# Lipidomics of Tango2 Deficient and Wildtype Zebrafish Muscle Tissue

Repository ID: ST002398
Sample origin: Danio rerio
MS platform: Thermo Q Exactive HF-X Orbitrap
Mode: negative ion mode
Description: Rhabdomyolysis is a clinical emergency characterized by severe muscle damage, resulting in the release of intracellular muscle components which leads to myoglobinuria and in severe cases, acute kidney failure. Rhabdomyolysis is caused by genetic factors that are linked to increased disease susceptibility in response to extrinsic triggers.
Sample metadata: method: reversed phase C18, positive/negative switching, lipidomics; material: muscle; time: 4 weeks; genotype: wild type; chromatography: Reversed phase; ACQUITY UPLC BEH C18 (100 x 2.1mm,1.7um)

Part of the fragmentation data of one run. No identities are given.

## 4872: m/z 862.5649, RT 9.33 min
     mass Rel. Int.
  60.9384       999
  60.9416       553
  97.0027       373
 213.0148       722
 306.2765       463
 313.9534       479
 359.4104       414
 702.4863       786

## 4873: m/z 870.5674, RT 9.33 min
     mass Rel. Int.
  60.9455       151
  78.9581       190
 132.0133        63
 168.0426        81
 169.0890        52
 224.0699        96
 283.2436       262
 327.2343       428
 335.2597       999
 456.7039        58
 711.7240       199
 711.8649       115
 818.0870        58

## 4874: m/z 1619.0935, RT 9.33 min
     mass Rel. Int.
 140.0110       168
 190.5777        72
 229.1953       103
 255.2318        94
 267.2351        95
 275.2015        80
 281.2459        91
 283.2409       347
 285.2571        96
 290.5458        85
 301.2180       177
 303.2316       218
 305.2490       999
 306.2499       141
 327.2339       703
 328.2345       246
 329.2462       344
 330.2528       109
 358.7748        78
 483.5983        83
 711.8325       174
 812.5295       167
 851.6257        90
1045.1714        84

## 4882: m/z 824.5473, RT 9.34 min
     mass Rel. Int.
  60.9368       290
 255.2329       966
 257.2285       310
 298.8510       124
 301.2172       999
 448.3227       129
 702.3521       135

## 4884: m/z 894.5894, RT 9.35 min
     mass Rel. Int.
  78.9583        67
 112.1213        47
 112.9847        94
 207.0813        38
 264.0093        40
 277.2176       999
 349.2754       549
 373.0465        43
 542.1337        45
 711.2085       140
 711.3355        53

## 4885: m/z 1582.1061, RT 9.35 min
     mass Rel. Int.
 128.3327        24
 168.0423        37
 224.0681        33
 253.2170        60
 255.2050        43
 255.2333       646
 256.2358        52
 277.2179       321
 279.2333       999
 281.2481        63
 301.2155        33
 302.2175        25
 702.0546        40
 740.5248       133
 766.5463       152
 782.4909        32
1046.4459        32

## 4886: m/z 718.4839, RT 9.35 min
     mass Rel. Int.
  59.0127       164
  60.9359       173
  78.9579       292
 136.9955        60
 140.0111       106
 196.0375       267
 204.8508        77
 211.2069        99
 229.1945        93
 255.2322       118
 283.2434       561
 297.0045        80
 327.2327       999
 390.2408       133
 408.2506       395
 701.9775       121

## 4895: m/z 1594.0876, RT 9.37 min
     mass Rel. Int.
 140.0105       172
 196.0378       136
 279.2309       249
 283.2421       474
 301.2150       246
 303.2296       206
 305.2490       999
 327.2330       797
 329.2464       299
 361.9655        89
 389.1288       112
 502.2963       104
 570.1377        97
 711.0768       309
 711.2023        99
 812.5342       316
1149.5563        97

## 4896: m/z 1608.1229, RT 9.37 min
     mass Rel. Int.
 168.0425        27
 198.8794        15
 224.0688        19
 253.2174        23
 255.2318        55
 256.2357        27
 276.2047        18
 277.2167       108
 279.2333       999
 280.2339        24
 281.2481       144
 297.4238        17
 301.2154        45
 302.2199        19
 362.0085        16
 504.3103        34
 710.3162        63
 766.5396       173

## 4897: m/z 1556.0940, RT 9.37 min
     mass Rel. Int.
 135.9770        21
 168.0427        39
 177.5658        22
 224.0679        25
 255.2332       999
 267.2294        32
 277.2176       620
 279.2312        85
 416.5251        21
 701.5326        31
 740.5284       278
 816.8345        30

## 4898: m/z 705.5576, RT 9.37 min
     mass Rel. Int.
  60.9365        31
  78.9581       999
  85.8678        14
 168.0427       870
 379.6910        15
 701.4790        18
 705.5563       268

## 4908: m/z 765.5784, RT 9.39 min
     mass Rel. Int.
  60.9370        48
  60.9402        93
  63.9400        47
  78.9580       865
 168.0425       819
 224.0685        51
 255.2334       337
 256.2364       273
 277.2174       168
 279.2336       999
 281.2491       228
 301.2177       180
 302.2212       216
 537.5734        44
 701.4355        59
 705.5594       350
 738.6791        42

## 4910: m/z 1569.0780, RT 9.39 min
     mass Rel. Int.
 194.5752       172
 196.0365       251
 255.2336       236
 279.2336       344
 283.2415       360
 303.2324       390
 305.2503       999
 306.2495       284
 327.2344       799
 329.2466       315
 372.0558       170
 710.4258       393

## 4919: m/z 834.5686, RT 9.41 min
     mass Rel. Int.
  60.9397       154
  78.9580       507
  96.9686        88
 106.8468        80
 144.0166        86
 152.9955       436
 223.0006        97
 241.0123       377
 255.2333       530
 256.2365       465
 277.2180       999
 279.2335       515
 280.2367       360
 281.2495       331
 282.2524       142
 316.1777        85
 340.4016        87
 349.2750       604
 446.7038        89
 455.3660        87
 549.4810        87
 690.0536       104
 701.9476       133

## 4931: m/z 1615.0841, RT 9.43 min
     mass Rel. Int.
 119.9140        54
 120.6597        57
 152.9952       377
 224.8843        49
 241.0120       509
 255.2328        98
 279.2335       806
 281.2491       999
 297.0380        67
 417.2410       172
 579.2930       109
 701.8058        66
 833.5212       126
 859.5399       942
 859.7258        57
1479.4601        57
1504.1014        63

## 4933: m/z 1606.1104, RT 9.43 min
     mass Rel. Int.
 164.4299        65
 237.4141        74
 255.2097        92
 255.2334       999
 277.2175       888
 279.2328       120
 281.2492       356
 301.2155       289
 301.7069       141
 327.2313       190
 329.2477        92
 359.8352        72
 480.2974        76
 570.0845        69
 700.8339        73
 702.3174       139
 740.5326       194
 766.5536       100
 790.5498       157

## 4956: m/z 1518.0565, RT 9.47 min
     mass Rel. Int.
 140.0110        96
 193.1198        69
 196.0382        79
 255.2330       748
 257.2265       160
 277.2158       100
 279.2314       216
 281.2135        65
 281.2494       406
 301.2179       999
 301.7085       244
 303.2318       252
 452.2754        82
 637.0480        70
 710.3199       250
 736.4943       126

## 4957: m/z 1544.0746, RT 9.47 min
     mass Rel. Int.
 111.0803        86
 111.5158        68
 112.0584        87
 139.4288        74
 140.0108        94
 145.4978        79
 196.0369       127
 241.2175       173
 253.2146        85
 255.2300       241
 257.2261       156
 277.2145       324
 279.2336       747
 281.2498       999
 301.1846        78
 301.2174       815
 303.2332       819
 329.2458       206
 601.0471        90
 665.3945        86
 702.8799       140
 762.5130       201
 960.5594        75

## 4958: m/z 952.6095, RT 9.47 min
     mass Rel. Int.
  78.9578       161
  80.9217        95
 168.0425       172
 274.1979        94
 283.2438       407
 299.1931       105
 301.7088       208
 327.2335       999
 357.2813       725
 702.7976       199
 869.7906       115

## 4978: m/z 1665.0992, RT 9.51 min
     mass Rel. Int.
 145.0717        33
 152.9950       202
 223.0011       149
 228.9069        36
 241.0121       528
 257.2267        50
 259.0216        47
 281.2484        49
 283.2325        46
 283.2648       772
 297.0390        60
 301.2168       260
 301.7044        93
 339.6564        37
 419.2567       109
 461.0228        40
 570.4187        36
 581.3130       108
 625.5572        36
 701.7556        42
 883.5358       999
 883.7125        59
1549.7230        48

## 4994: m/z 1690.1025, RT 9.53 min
     mass Rel. Int.
 130.5323        33
 138.2059        36
 147.1390        33
 152.9952       348
 174.2254        37
 184.8276        36
 223.0018       164
 241.0120       756
 242.0133        46
 257.2257       104
 259.0203        64
 264.7168        34
 283.2649       999
 284.2683       231
 297.0367        91
 301.2180       313
 301.7143        43
 302.2188        72
 315.0509        34
 419.2586       177
 420.2628        51
 581.3109       176
 582.3243        54
 712.0416        73
 712.1874        69
 774.3735        45
 883.5377       705
 884.5393       668

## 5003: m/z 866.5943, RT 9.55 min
     mass Rel. Int.
  60.9351       162
  60.9386       204
  66.9406        99
  78.9579       400
 115.9006       112
 247.2897       112
 255.2335       305
 281.2491       181
 283.2435       355
 327.2339       999
 496.3422       289
 702.5449       175

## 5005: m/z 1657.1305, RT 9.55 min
     mass Rel. Int.
 152.9960        24
 168.0430        66
 173.9132        21
 224.0691        45
 229.1940        21
 255.2332       999
 256.2367       175
 281.3269        20
 283.2430       114
 284.2444        30
 287.0407        20
 301.6506        41
 327.1936        21
 327.2335       311
 328.2381        95
 480.3096        48
 570.3493        18
 712.5349        68
 790.5447       161
 791.5396       143
1147.4091        23

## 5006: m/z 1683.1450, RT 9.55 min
     mass Rel. Int.
 145.7116        34
 153.6810        40
 168.0424       123
 224.0680       106
 255.2334       999
 256.2360       211
 279.2331       214
 280.2345        38
 281.1134        38
 281.2491       965
 282.2535       195
 283.2430       188
 327.2336       552
 328.2350       155
 329.2488       197
 330.2503        65
 425.0997        41
 480.3099        47
 712.5175        83
 712.6592        79
 790.5475       135
 791.5479       148
 816.5571       201
 817.5659       158

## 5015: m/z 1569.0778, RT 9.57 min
     mass Rel. Int.
 136.5662        82
 140.0115       119
 255.2311       255
 257.2269       172
 260.4721        88
 268.0643       104
 281.2499       860
 282.2508       146
 301.2177       999
 302.2197       234
 305.0642        79
 545.0577        85
 711.5923       272
 762.5099       149
1333.9813       123

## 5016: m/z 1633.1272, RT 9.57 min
     mass Rel. Int.
 125.0533        87
 156.6689        72
 168.0436        96
 224.0695        83
 255.2329       999
 256.2361       186
 277.2174       720
 278.2187        96
 279.2320       241
 281.2209        84
 281.2491       819
 282.2512       181
 283.2427       158
 284.2456        86
 301.2159       119
 301.7153       117
 303.2320        88
 327.2332       414
 328.2368        80
 415.9114        80
 437.0712        73
 480.3085       104
 712.3032       307
 766.5485       151
 767.5477       100
 790.5458       168
 946.0467        73
1431.8436        75

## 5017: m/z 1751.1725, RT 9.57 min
     mass Rel. Int.
 168.0427       117
 170.1997        49
 173.3196        49
 178.2368        50
 213.6456        46
 224.0692       122
 229.1965        73
 254.0056        61
 255.2055        55
 255.2336       859
 256.2358       115
 283.2436       399
 284.2466        69
 327.2333       999
 328.2371       324
 349.2751       776
 350.2770       185
 480.3143        67
 527.7801        64
 711.3218       155
 790.5404       242
 791.5574       200
 809.8989        58
 884.5776       241
 885.5902       157
1026.4457        58
1099.3201        58

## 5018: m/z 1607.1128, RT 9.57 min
     mass Rel. Int.
 127.3484        48
 129.2240        40
 138.9229        43
 168.0435        94
 182.1659        44
 191.0500        46
 224.0695        79
 255.2334       999
 256.2365       259
 277.2179       741
 278.2214       225
 279.2307        43
 283.2422       152
 284.2455        42
 327.2334       333
 328.2361        85
 480.3115        79
 711.3104        89
 711.4385        86
 740.5283       148
 741.5359       134
 790.5527        77
 791.5520       128

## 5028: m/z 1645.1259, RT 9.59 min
     mass Rel. Int.
 132.9401        87
 168.0429       168
 255.2093        85
 255.2333       969
 256.2345       255
 257.2266       169
 269.2491       759
 270.2476       145
 283.2418       319
 301.2176       893
 302.2173       164
 327.2333       999
 328.2343       303
 329.2466       327
 331.2616       195
 391.9609       100
 480.3107       129
 507.6748        80
 519.0879       125
 598.8672       105
 702.0929       218
 778.5464       279
 779.5496       238
 790.5447       333
 791.5492       220
 801.1386       117
 835.1353       103
 879.8957       106

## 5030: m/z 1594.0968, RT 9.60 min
     mass Rel. Int.
 140.0118       170
 168.0430       160
 196.0389       113
 224.0699       111
 236.0455        89
 241.2167       699
 253.2147        83
 255.2331       999
 257.2285       112
 279.2331       959
 280.6027        95
 281.2495       909
 283.2419       211
 301.2179       862
 301.6549       401
 303.2339       561
 305.2466       405
 327.2331       464
 711.5100       344
 728.5273       260
 762.5013       123
 788.5391       116
 790.5501       315
 844.4122       105
